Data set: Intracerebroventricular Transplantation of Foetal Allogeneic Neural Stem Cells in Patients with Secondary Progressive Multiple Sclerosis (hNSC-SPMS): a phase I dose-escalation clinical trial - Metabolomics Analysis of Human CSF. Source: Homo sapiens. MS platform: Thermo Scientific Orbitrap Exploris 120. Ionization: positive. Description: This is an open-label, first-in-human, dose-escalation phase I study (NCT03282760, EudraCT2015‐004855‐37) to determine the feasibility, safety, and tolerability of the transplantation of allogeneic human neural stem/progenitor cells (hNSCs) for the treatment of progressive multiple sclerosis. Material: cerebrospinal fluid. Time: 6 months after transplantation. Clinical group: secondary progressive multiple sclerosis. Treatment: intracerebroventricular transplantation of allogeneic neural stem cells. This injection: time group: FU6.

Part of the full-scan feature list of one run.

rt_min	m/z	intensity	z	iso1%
3.29	729.1514	6.6e4	1	48
3.29	556.8599	5.2e4	-	-
3.29	840.1580	5.1e4	-	-
3.29	842.1566	5.0e4	-	-
3.29	845.1130	1.5e5	1	67
3.29	98.5122	1.5e5	-	-
3.30	622.0963	2.3e5	-	-
3.31	665.0883	1.2e5	-	-
3.31	80.0370	2.6e5	-	-
3.32	618.1264	7.5e5	1	61
3.32	429.0887	6.0e5	-	-
3.32	264.0903	4.2e5	-	-
3.32	595.1378	3.6e5	1	56
3.32	322.0778	2.8e5	-	-
3.32	691.1094	2.7e5	-	-
3.32	225.0429	2.6e5	-	-
3.32	190.0715	2.3e5	-	-
3.32	149.0449	2.2e5	-	-
3.32	243.0712	2.1e5	-	-
3.32	834.5987	1.9e5	-	-
3.32	167.0554	1.9e5	-	-
3.32	158.4125	1.8e5	-	-
3.32	653.1905	1.2e5	-	-
3.32	617.1196	8.3e5	-	-
3.32	769.1249	7.4e5	1	56
3.32	642.2113	6.4e5	-	-
3.32	308.0257	5.9e5	-	-
3.32	249.0585	3.5e5	-	-
3.32	382.0443	3.3e5	-	-
3.32	472.9021	3.3e5	-	-
3.32	782.5670	3.0e5	-	-
3.32	298.0819	2.5e5	-	-
3.32	770.8509	2.5e5	-	-
3.32	603.1037	2.4e5	-	-
3.32	309.0253	1.8e5	-	-
3.32	281.0469	1.6e5	-	-
3.33	281.0517	3.3e5	-	-
3.33	207.0324	3.0e5	-	-
3.33	521.1361	1.4e5	-	-
3.33	363.9297	1.3e5	-	-
3.33	359.0284	2.0e5	-	-
3.33	226.0638	1.7e5	-	-
3.33	250.0558	1.5e5	-	-
3.33	771.1245	2.7e5	-	-
3.34	519.1391	4.4e5	1	52
3.34	174.1277	1.6e5	-	-
3.34	702.2139	2.6e5	1	72
3.34	114.0735	2.4e5	-	-
3.34	447.0997	1.9e5	-	-
3.34	556.1729	1.6e5	-	-
3.34	913.1988	1.3e5	1	92
3.34	693.1361	8.5e4	-	-
3.35	102.1279	2.7e5	-	-
3.35	123.9645	1.9e5	-	-
3.35	411.0938	1.2e5	-	-
3.35	103.9556	1.1e5	-	-
3.35	87.0918	9.3e4	-	-
3.35	856.2060	4.4e4	-	-
3.35	555.1762	2.4e5	-	-
3.35	917.1528	1.2e5	-	-
3.35	720.2065	7.5e4	-	-
3.35	100.1123	6.2e4	-	-
3.35	853.1341	6.0e4	-	-
3.35	184.9855	5.5e4	-	-
3.35	705.2121	4.6e4	-	-
3.35	116.1435	4.2e4	-	-
3.36	780.1911	7.4e5	1	61
3.36	686.1829	1.6e5	-	-
3.36	692.1388	1.2e5	-	-
3.36	688.1810	6.3e4	-	-
3.36	668.1778	6.2e4	-	-
3.36	747.1529	6.1e4	-	-
3.36	727.1431	6.0e4	-	-
3.36	689.1618	4.2e4	-	-
3.36	693.1171	2.2e5	1	54
3.36	140.0682	1.6e5	-	-
3.36	218.9197	8.4e4	-	-
3.36	783.5713	7.5e4	-	-
3.36	248.6493	4.6e4	-	-
3.36	835.6671	4.0e4	-	-
3.37	223.0637	5.4e5	-	-
3.37	386.2751	1.0e5	2	46
3.37	267.2682	6.1e4	1	27
3.38	341.3051	6.9e5	1	20
3.38	739.6068	1.8e5	1	39
3.38	140.0683	1.6e5	-	-
3.38	449.2851	7.6e4	1	31
3.38	565.4297	4.9e4	2	83
3.38	248.1476	1.1e5	-	-
3.39	932.2037	6.4e4	1	81
3.40	845.1132	2.8e5	1	80
3.40	87.0918	1.7e5	-	-
3.40	128.1183	1.5e5	-	-
3.40	126.1027	1.1e5	-	-
3.40	806.2445	1.1e5	1	63
3.40	111.0919	9.6e4	-	-
3.40	770.1351	7.0e4	-	-
3.40	931.2017	6.6e4	-	-
3.40	95.0605	5.3e4	-	-
3.40	85.0761	5.6e5	-	-
3.40	113.0711	5.3e5	-	-
3.40	124.0870	5.3e5	1	6
3.40	619.0986	4.9e5	1	42
3.40	83.0605	4.0e5	-	-
3.40	614.1432	2.5e5	1	51
3.40	103.9555	1.6e5	-	-
3.40	805.1492	1.5e5	1	78
3.40	840.1574	1.2e5	1	73
3.40	799.1414	9.7e4	1	66
3.40	655.1335	7.7e4	-	-
3.40	149.0822	5.3e4	-	-
3.40	488.1095	5.2e4	-	-
3.40	925.1740	4.9e4	-	-
3.40	107.0606	4.7e4	-	-
3.40	383.3135	4.1e4	-	-
3.40	927.1723	4.1e4	-	-
3.40	804.2272	4.0e4	-	-
3.40	308.0258	3.9e4	-	-
3.41	121.9663	3.2e5	-	-
3.41	879.1652	8.9e4	1	70
3.41	873.1606	3.9e4	-	-
3.42	554.1762	5.4e5	-	-
3.42	626.2159	1.8e5	1	52
3.42	880.2639	1.6e5	1	75
3.42	701.1379	7.9e4	-	-
3.42	480.1573	7.0e4	-	-
3.42	557.1732	6.7e4	1	30
3.42	926.1744	5.5e4	-	-
3.42	723.1644	5.4e4	-	-
3.42	817.1937	3.7e5	1	77
3.42	83.0605	2.6e5	-	-
3.42	631.1718	1.0e5	1	54
3.42	595.1374	8.4e4	-	-
3.42	878.2465	7.1e4	1	75
3.42	685.1875	4.2e4	-	-
3.42	707.1695	7.6e5	1	61
3.42	103.9555	1.7e5	-	-
3.42	649.1247	1.3e5	1	46
3.43	702.2141	3.5e5	1	64
3.43	521.1184	5.7e4	-	-
3.44	559.0956	1.2e5	1	37
3.44	329.1595	9.0e4	-	-
3.44	596.1380	4.5e4	-	-
3.44	110.5218	4.3e4	-	-
3.44	503.1077	4.2e4	-	-
3.44	124.0870	4.0e5	-	-
3.44	691.3974	7.3e4	1	47
3.44	101.0711	7.3e4	-	-
3.45	313.2738	1.2e5	1	27
3.45	670.4684	5.7e5	1	45
3.45	83.0605	3.0e5	-	-
3.45	727.1437	1.1e5	1	63
3.45	171.1492	6.3e4	-	-
3.45	696.4839	4.6e4	-	-
3.46	836.1239	2.0e5	1	75
3.46	745.1544	1.5e5	1	61
3.46	858.1067	4.6e4	-	-
3.46	113.9638	4.1e4	-	-
3.46	653.1251	4.1e4	1	66
3.46	859.1302	9.4e4	-	-
3.46	97.0762	8.6e4	-	-
3.46	653.4415	4.0e4	-	-
3.47	688.1621	9.4e4	1	61
3.47	110.0202	4.6e5	-	-
3.47	835.1238	2.9e5	-	-
3.47	878.1611	9.1e4	-	-
3.47	857.1058	6.7e4	-	-
3.47	861.1284	5.5e4	1	49
3.47	789.1183	4.8e4	1	68
3.47	693.1174	2.1e5	1	61
3.47	854.1746	8.1e4	1	76
3.47	761.5892	6.4e4	-	-
3.47	860.1299	5.7e4	-	-
3.47	942.2280	4.2e4	1	45
3.48	877.1604	9.7e4	-	-
3.49	787.1635	3.1e5	1	42
3.49	799.1415	8.0e4	1	58
3.49	940.2309	5.3e4	1	84
3.49	89.5068	1.4e5	-	-
3.49	805.1497	6.3e4	-	-
3.50	103.9555	1.6e5	-	-
3.50	563.1257	5.9e4	-	-
3.50	776.2328	8.1e4	1	63
3.50	760.2016	5.6e4	1	68
3.51	135.0030	1.4e5	-	-
3.51	352.8976	9.7e4	-	-
3.51	474.9402	4.9e4	-	-
3.51	427.2206	4.5e4	-	-
3.52	163.0978	1.7e5	-	-
3.52	96.0683	6.1e4	-	-
3.52	671.1358	5.9e4	1	51
3.52	332.2877	4.4e4	-	-
3.52	167.0927	4.2e4	-	-
3.53	216.9227	1.8e5	-	-
3.53	85.0762	7.1e5	-	-
3.53	743.2605	4.0e5	1	64
3.53	128.1184	2.6e5	-	-
3.53	529.0848	2.4e5	1	52
3.53	647.1663	5.2e4	-	-
3.53	507.1026	4.5e4	-	-
3.53	113.1075	4.3e4	-	-
3.54	738.3050	1.6e5	1	58
3.54	524.1293	1.2e5	1	34
3.54	242.9255	4.0e4	-	-
3.54	619.1347	3.9e4	-	-
3.54	99.0555	5.7e5	-	-
3.54	124.0871	5.2e5	1	5
3.54	83.0605	3.7e5	-	-
3.54	87.0918	3.4e5	-	-
3.54	126.1027	2.2e5	-	-
3.54	123.0793	2.2e5	-	-
3.54	111.0919	1.4e5	-	-
3.54	101.0711	1.3e5	-	-
3.54	140.0819	1.3e5	-	-
3.54	97.0762	1.3e5	-	-
3.54	112.0871	1.1e5	-	-
3.54	110.0715	1.1e5	-	-
3.54	153.1135	9.0e4	-	-
3.54	122.0714	7.6e4	-	-
3.54	95.0605	7.1e4	-	-
3.54	107.0606	7.0e4	-	-
3.54	136.0870	6.9e4	-	-
3.54	138.1027	5.1e4	-	-
3.54	699.5031	5.0e4	-	-
3.54	149.0822	4.7e4	-	-
3.54	98.0715	4.6e4	-	-
3.54	109.0762	4.3e4	-	-
3.54	167.1291	4.2e4	-	-
3.54	108.0684	4.2e4	-	-
3.54	148.0869	3.9e4	-	-
3.55	145.9855	3.5e5	-	-
3.55	110.5217	4.8e4	-	-
3.55	594.1583	9.8e4	-	-
3.55	431.0682	5.2e4	-	-
3.56	891.2320	1.1e5	-	-
3.56	727.1435	6.1e4	1	67
3.56	184.9855	6.0e4	-	-
3.56	705.4617	4.1e4	-	-
3.56	780.1914	5.5e5	1	68
3.56	767.1362	5.3e5	1	61
3.56	762.1807	4.0e5	-	-
3.56	929.2660	1.4e5	-	-
3.56	808.2233	6.3e4	-	-
3.56	745.1536	5.5e4	1	56
3.56	284.2949	5.5e4	-	-
3.56	807.1289	4.8e4	1	68
3.56	726.1821	4.6e4	-	-
3.56	764.1787	1.9e5	-	-
3.56	698.4996	1.1e5	-	-
3.56	100.1123	6.7e4	-	-
3.56	229.1410	4.8e4	-	-
3.57	703.4550	2.7e5	1	45
3.57	889.2334	1.6e5	1	88
3.57	667.1771	1.2e5	1	51
3.57	170.0964	8.9e4	1	19
3.57	953.3046	6.0e4	1	83
3.57	83.0605	2.8e5	-	-
3.57	946.2004	1.5e5	-	-
3.57	270.9777	1.1e5	-	-
3.57	228.9557	6.2e4	-	-
3.58	123.9645	2.3e5	-	-
3.58	310.3105	6.6e4	-	-
3.58	110.5218	4.4e4	-	-
3.58	406.9526	4.4e4	-	-
3.58	691.1746	7.4e4	1	67
3.58	145.9792	6.4e4	-	-
3.58	737.1589	5.8e4	1	59
3.58	951.2094	4.9e4	1	78
3.58	75.0998	4.1e4	-	-
3.59	947.1985	1.3e5	1	57
3.59	431.9173	9.1e4	-	-
3.59	952.3045	6.5e4	-	-
3.59	945.2000	1.8e5	-	-
3.59	647.1664	1.0e5	1	51
3.59	686.2190	9.2e4	1	58
3.60	85.0762	2.5e5	-	-
3.60	83.0605	1.6e5	-	-
3.60	906.8262	6.6e4	-	-
3.60	892.2317	6.2e4	-	-
3.60	642.2109	5.0e4	1	55
3.60	718.2090	3.6e5	1	57
3.60	99.0555	3.0e5	-	-
3.61	103.9555	1.7e5	-	-
3.61	949.1970	5.2e4	-	-
3.61	843.1341	5.0e4	1	75
3.62	179.0927	4.2e4	-	-
3.63	294.9390	5.8e5	1	6
3.63	420.8851	1.0e5	-	-
3.63	488.8727	8.6e4	-	-
3.64	542.1211	7.9e4	-	-
3.64	793.2254	4.1e4	1	64
3.64	777.1366	1.1e5	1	59
3.65	536.1657	4.5e5	1	39
3.65	669.1564	4.5e5	1	61
3.65	610.1847	2.1e5	1	47
3.65	732.2247	6.5e4	1	48
3.65	124.0871	4.2e5	-	-
3.65	83.0605	2.7e5	-	-
3.65	767.1364	1.7e5	1	69
3.65	817.2793	5.0e4	1	59
3.65	762.1811	3.2e5	1	62
3.65	693.1173	2.5e5	1	59
3.65	541.1212	1.8e5	-	-
3.65	688.1615	1.8e5	1	58
3.66	836.1242	4.0e4	1	73
3.66	769.1337	8.4e4	-	-
3.66	543.1181	4.3e4	-	-
3.67	141.1023	8.9e4	-	-
3.67	141.9586	4.7e4	-	-
3.67	859.1287	4.6e4	-	-
3.68	213.1418	7.4e4	-	-
3.68	704.2116	4.3e4	-	-
3.68	87.0918	6.7e5	-	-
3.68	67.0416	7.4e4	-	-
3.68	125.0711	6.8e4	-	-
3.68	271.2267	5.9e4	-	-
3.69	116.1435	5.7e4	-	-
3.69	429.0889	4.5e5	1	35
3.69	447.1167	2.8e5	1	35
3.69	767.1631	1.5e5	-	-
3.69	594.1592	1.2e5	-	-
3.69	746.1534	1.2e5	-	-
3.69	359.3157	8.8e4	-	-
3.69	447.0995	7.6e4	-	-
3.69	341.0179	6.6e4	-	-
3.69	165.1135	6.5e4	-	-
3.69	131.9037	4.3e4	-	-
3.70	503.1079	5.4e5	1	33
3.70	248.0589	3.5e5	-	-
3.70	415.0367	1.1e5	-	-
3.70	761.2089	7.4e4	-	-
3.70	299.0618	5.2e5	-	-
3.70	917.1642	5.1e5	-	-
3.70	849.1758	4.8e5	1	81
3.70	725.1632	4.7e5	1	62
3.70	322.0777	2.9e5	-	-
3.70	308.0257	2.3e5	-	-
3.70	382.0446	2.0e5	-	-
3.70	167.0554	1.9e5	-	-
3.70	765.1580	1.8e5	-	-
3.70	768.1607	1.8e5	1	45
3.70	300.0611	1.5e5	-	-
3.70	224.0632	1.3e5	-	-
3.70	149.0449	9.3e4	-	-
3.70	190.0713	7.9e4	-	-
3.70	297.0825	7.6e5	1	10
3.70	389.1119	4.3e5	1	36
3.70	807.2618	3.8e5	-	-
3.70	766.1642	3.4e5	-	-
3.70	919.1602	2.6e5	1	66
3.70	431.0862	1.2e5	-	-
3.70	871.1584	1.1e5	1	65
3.70	744.8556	8.0e4	-	-
3.71	535.1705	2.8e5	-	-
3.71	359.0286	2.5e5	-	-
3.71	522.1365	2.3e5	-	-
3.71	298.0819	1.8e5	-	-
3.71	505.1054	1.5e5	-	-
3.71	79.0291	1.4e5	-	-
3.71	301.0586	1.2e5	-	-
3.71	373.0806	1.2e5	-	-
3.71	853.1711	1.1e5	-	-
3.71	324.0747	7.4e4	-	-
3.71	281.0513	2.3e5	-	-
3.72	747.1917	1.1e5	-	-
3.72	83.0605	7.2e5	-	-
3.72	806.2623	7.0e5	-	-
3.72	808.2601	1.4e5	1	66
3.72	82.0526	7.4e4	-	-
3.73	918.1658	3.6e5	-	-
3.73	299.0794	1.5e5	-	-
3.73	790.2464	1.4e5	-	-
3.73	103.9555	2.0e5	-	-
3.73	174.1277	1.7e5	-	-
3.73	67.0416	7.5e4	-	-
3.74	779.1357	1.3e5	-	-
3.74	733.2245	1.1e5	-	-
3.74	732.2236	1.0e5	-	-
3.74	799.1197	8.1e4	-	-
3.75	780.1934	7.4e5	-	-
3.75	80.0495	7.3e5	-	-
3.75	777.1369	2.9e5	-	-
3.75	745.1535	1.1e5	1	59
3.75	261.1310	1.1e5	-	-
3.75	808.2246	9.7e4	-	-
3.75	100.1123	7.0e4	-	-
3.75	656.2263	4.6e4	-	-
3.75	88.0758	6.8e4	-	-
3.75	727.1440	5.4e4	-	-
3.76	611.1846	8.2e4	-	-
3.76	582.2079	4.2e4	-	-
3.76	270.9777	1.6e5	-	-
3.76	243.9417	9.4e4	-	-
3.76	406.9526	5.5e4	-	-
3.76	902.5873	5.5e4	-	-
3.76	818.2553	5.4e4	-	-
3.77	141.1023	1.7e5	-	-
3.77	447.9041	6.3e4	-	-
3.77	845.1130	4.3e4	-	-
3.77	124.0870	6.0e5	-	-
